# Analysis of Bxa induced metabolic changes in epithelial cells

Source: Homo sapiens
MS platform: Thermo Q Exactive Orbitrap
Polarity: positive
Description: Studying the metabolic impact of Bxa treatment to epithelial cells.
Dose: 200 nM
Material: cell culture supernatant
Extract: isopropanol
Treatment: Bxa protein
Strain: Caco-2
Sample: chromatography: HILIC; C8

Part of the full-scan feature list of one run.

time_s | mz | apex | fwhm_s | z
669 | 132.102 | 1.1e5 | 3 | -
671 | 129.102 | 1.8e4 | 7 | -
673 | 141.959 | 1.0e5 | 8 | -
676 | 141.959 | 1.0e5 | 4 | 1
677 | 74.096 | 1.1e5 | 12 | -
677 | 618.893 | 1.9e4 | 3 | -
680 | 158.027 | 1.4e5 | 9 | -
680 | 170.081 | 8.0e4 | 6 | -
680 | 141.959 | 1.0e5 | 3 | -
681 | 171.149 | 6.1e4 | 29 | -
681 | 184.073 | 2.7e4 | 30 | -
683 | 144.982 | 7.6e4 | 14 | 1
684 | 141.959 | 1.2e5 | 5 | -
686 | 141.959 | 1.1e5 | 7 | -
688 | 144.982 | 7.0e4 | 3 | -
689 | 158.027 | 1.4e5 | 4 | -
689 | 170.081 | 7.5e4 | 3 | -
690 | 74.096 | 1.1e5 | 3 | -
690 | 132.102 | 1.1e5 | 9 | -
693 | 170.081 | 7.4e4 | 3 | -
693 | 141.959 | 1.2e5 | 2 | -
695 | 170.081 | 7.3e4 | 3 | -
695 | 74.096 | 1.1e5 | 13 | -
696 | 141.959 | 1.2e5 | 2 | -
697 | 357.250 | 2.6e4 | 5 | -
698 | 179.128 | 3.8e4 | 5 | 2
698 | 353.936 | 1.8e4 | 129 | -
699 | 170.081 | 7.3e4 | 2 | -
700 | 141.959 | 1.3e5 | 4 | -
700 | 132.102 | 1.1e5 | 19 | -
701 | 141.959 | 1.2e5 | 3 | -
703 | 158.027 | 1.5e5 | 16 | -
704 | 214.084 | 1.7e4 | 8 | -
704 | 144.982 | 7.8e4 | 25 | -
706 | 74.096 | 1.1e5 | 7 | -
706 | 152.118 | 2.2e4 | 362 | -
708 | 146.081 | 4.3e4 | 156 | -
708 | 226.952 | 2.3e4 | 237 | -
708 | 141.959 | 1.3e5 | 4 | 1
711 | 170.081 | 7.4e4 | 12 | -
713 | 74.096 | 1.1e5 | 8 | -
713 | 100.112 | 2.5e4 | 362 | -
715 | 158.027 | 1.6e5 | 19 | -
716 | 141.959 | 1.4e5 | 7 | 1
716 | 199.180 | 1.7e4 | 291 | -
716 | 132.102 | 9.6e4 | 8 | -
717 | 204.134 | 3.7e4 | 95 | 1
718 | 214.096 | 1.8e4 | 7 | -
720 | 74.096 | 1.1e5 | 10 | -
722 | 141.959 | 1.5e5 | 6 | -
723 | 214.084 | 1.7e4 | 3 | -
724 | 170.081 | 6.2e4 | 3 | -
725 | 651.301 | 1.7e4 | 2 | -
726 | 141.959 | 1.5e5 | 2 | -
727 | 214.083 | 1.8e4 | 2 | -
728 | 141.959 | 1.6e5 | 4 | -
729 | 143.997 | 5.1e4 | 249 | -
730 | 170.081 | 6.3e4 | 12 | -
733 | 163.133 | 1.8e5 | 93 | -
738 | 214.096 | 1.7e4 | 13 | -
739 | 144.982 | 7.8e4 | 27 | 1
739 | 141.959 | 1.6e5 | 12 | -
740 | 214.083 | 1.8e4 | 8 | -
741 | 84.960 | 6.0e4 | 26 | -
742 | 74.096 | 1.1e5 | 17 | -
743 | 141.959 | 1.7e5 | 2 | -
743 | 170.081 | 6.1e4 | 12 | -
744 | 114.091 | 2.3e4 | 363 | -
744 | 141.959 | 1.7e5 | 3 | -
745 | 144.982 | 7.7e4 | 6 | -
747 | 141.959 | 1.7e5 | 2 | -
748 | 158.027 | 1.7e5 | 8 | -
748 | 132.102 | 9.6e4 | 6 | -
749 | 141.959 | 1.7e5 | 2 | -
749 | 151.096 | 1.7e4 | 294 | -
750 | 214.084 | 1.9e4 | 10 | -
751 | 144.982 | 7.4e4 | 2 | -
751 | 141.959 | 1.7e5 | 3 | 1
752 | 84.960 | 5.9e4 | 9 | -
753 | 141.959 | 1.9e5 | 1 | -
753 | 214.083 | 1.7e4 | 3 | -
754 | 163.133 | 1.7e5 | 3 | -
756 | 141.959 | 1.8e5 | 7 | -
757 | 214.084 | 1.7e4 | 10 | -
758 | 214.095 | 1.7e4 | 17 | -
758 | 132.102 | 9.8e4 | 3 | -
758 | 144.982 | 7.6e4 | 3 | -
758 | 170.081 | 5.7e4 | 16 | -
759 | 74.096 | 1.1e5 | 15 | -
759 | 163.133 | 1.7e5 | 5 | -
759 | 84.960 | 5.9e4 | 92 | -
761 | 146.165 | 4.1e4 | 32 | -
761 | 141.959 | 1.8e5 | 3 | -
761 | 144.982 | 7.1e4 | 5 | 1
762 | 141.000 | 5.8e4 | 171 | 1
762 | 132.102 | 1.0e5 | 3 | -
762 | 146.081 | 5.0e4 | 175 | -
765 | 163.133 | 1.6e5 | 2 | -
766 | 144.982 | 6.9e4 | 2 | -
766 | 158.027 | 1.7e5 | 6 | -
767 | 74.096 | 1.1e5 | 13 | -
767 | 132.102 | 8.8e4 | 2 | -
769 | 144.982 | 7.5e4 | 6 | -
770 | 118.065 | 5.9e4 | 91 | -
770 | 214.084 | 1.7e4 | 6 | -
770 | 158.027 | 1.7e5 | 3 | -
771 | 163.133 | 1.7e5 | 3 | -
772 | 214.096 | 2.0e4 | 40 | -
773 | 214.085 | 1.7e4 | 2 | -
776 | 163.133 | 1.8e5 | 7 | -
777 | 214.084 | 1.8e4 | 10 | -
777 | 130.159 | 2.0e4 | 209 | -
777 | 170.081 | 5.6e4 | 11 | -
779 | 132.102 | 9.6e4 | 13 | -
780 | 144.982 | 7.5e4 | 14 | -
780 | 214.084 | 1.7e4 | 6 | -
781 | 163.133 | 1.8e5 | 11 | -
781 | 158.027 | 1.8e5 | 8 | -
784 | 214.084 | 1.8e4 | 7 | -
787 | 214.084 | 1.8e4 | 8 | -
787 | 158.027 | 1.8e5 | 3 | -
788 | 214.096 | 1.7e4 | 6 | -
789 | 74.096 | 1.1e5 | 37 | -
789 | 214.084 | 1.8e4 | 4 | -
790 | 132.102 | 8.6e4 | 2 | -
792 | 214.095 | 1.7e4 | 10 | -
792 | 144.982 | 7.1e4 | 5 | 1
793 | 132.102 | 9.3e4 | 3 | -
793 | 144.066 | 1.9e4 | 314 | -
794 | 158.027 | 1.8e5 | 6 | -
794 | 144.982 | 7.1e4 | 3 | -
796 | 214.084 | 1.8e4 | 7 | -
797 | 124.039 | 1.8e4 | 291 | -
798 | 158.027 | 1.9e5 | 3 | -
798 | 214.084 | 1.7e4 | 5 | -
799 | 146.165 | 6.8e4 | 183 | -
800 | 144.982 | 7.8e4 | 14 | -
800 | 197.173 | 4.1e4 | 257 | -
802 | 214.084 | 1.8e4 | 8 | -
802 | 214.096 | 1.8e4 | 11 | -
803 | 125.986 | 1.9e5 | 14 | -
803 | 163.133 | 1.8e5 | 26 | -
805 | 158.027 | 1.8e5 | 8 | -
805 | 214.084 | 1.8e4 | 7 | -
808 | 214.085 | 1.9e4 | 4 | -
810 | 158.027 | 1.8e5 | 14 | -
810 | 214.096 | 2.1e4 | 19 | -
811 | 239.149 | 3.8e4 | 344 | -
811 | 74.096 | 9.4e4 | 3 | -
812 | 399.251 | 3.6e4 | 363 | -
812 | 171.149 | 6.1e4 | 108 | -
813 | 170.081 | 5.4e4 | 169 | -
814 | 74.096 | 9.4e4 | 6 | -
815 | 214.084 | 1.9e4 | 9 | -
819 | 125.986 | 1.8e5 | 17 | -
819 | 300.202 | 2.2e4 | 300 | -
819 | 214.084 | 1.8e4 | 6 | -
820 | 74.096 | 9.5e4 | 3 | -
822 | 74.096 | 9.5e4 | 3 | -
823 | 118.065 | 5.8e4 | 83 | -
823 | 214.084 | 1.9e4 | 7 | -
823 | 132.102 | 9.0e4 | 6 | -
824 | 158.027 | 1.7e5 | 3 | -
826 | 144.982 | 8.5e4 | 22 | -
826 | 214.084 | 2.0e4 | 10 | -
827 | 158.027 | 1.8e5 | 5 | -
828 | 163.133 | 1.8e5 | 8 | -
829 | 132.102 | 8.7e4 | 2 | -
831 | 158.027 | 1.7e5 | 2 | -
831 | 132.102 | 9.3e4 | 1 | -
832 | 158.027 | 1.7e5 | 2 | -
834 | 163.133 | 1.7e5 | 2 | -
835 | 214.084 | 1.9e4 | 7 | -
836 | 125.986 | 1.8e5 | 29 | -
836 | 123.055 | 2.7e4 | 319 | -
837 | 214.096 | 2.0e4 | 20 | -
837 | 163.133 | 1.8e5 | 28 | -
838 | 74.096 | 9.9e4 | 30 | -
838 | 214.084 | 2.1e4 | 14 | -
839 | 158.027 | 1.8e5 | 16 | -
842 | 132.102 | 9.1e4 | 7 | -
846 | 214.096 | 1.8e4 | 12 | -
846 | 132.102 | 8.5e4 | 4 | -
846 | 113.964 | 5.8e4 | 120 | -
850 | 132.102 | 8.9e4 | 1 | -
851 | 132.102 | 9.6e4 | 5 | -
851 | 144.982 | 7.6e4 | 11 | -
853 | 162.076 | 4.5e4 | 302 | -
854 | 214.084 | 2.0e4 | 14 | -
856 | 74.096 | 9.8e4 | 11 | -
856 | 215.089 | 1.8e4 | 199 | -
856 | 132.102 | 8.1e4 | 2 | -
861 | 125.986 | 1.6e5 | 2 | -
861 | 271.917 | 2.3e4 | 213 | -
861 | 132.102 | 9.4e4 | 8 | -
861 | 214.083 | 1.7e4 | 7 | -
863 | 163.133 | 1.7e5 | 3 | -
865 | 214.096 | 2.1e4 | 21 | -
866 | 125.986 | 1.7e5 | 4 | -
866 | 195.123 | 4.1e4 | 360 | -
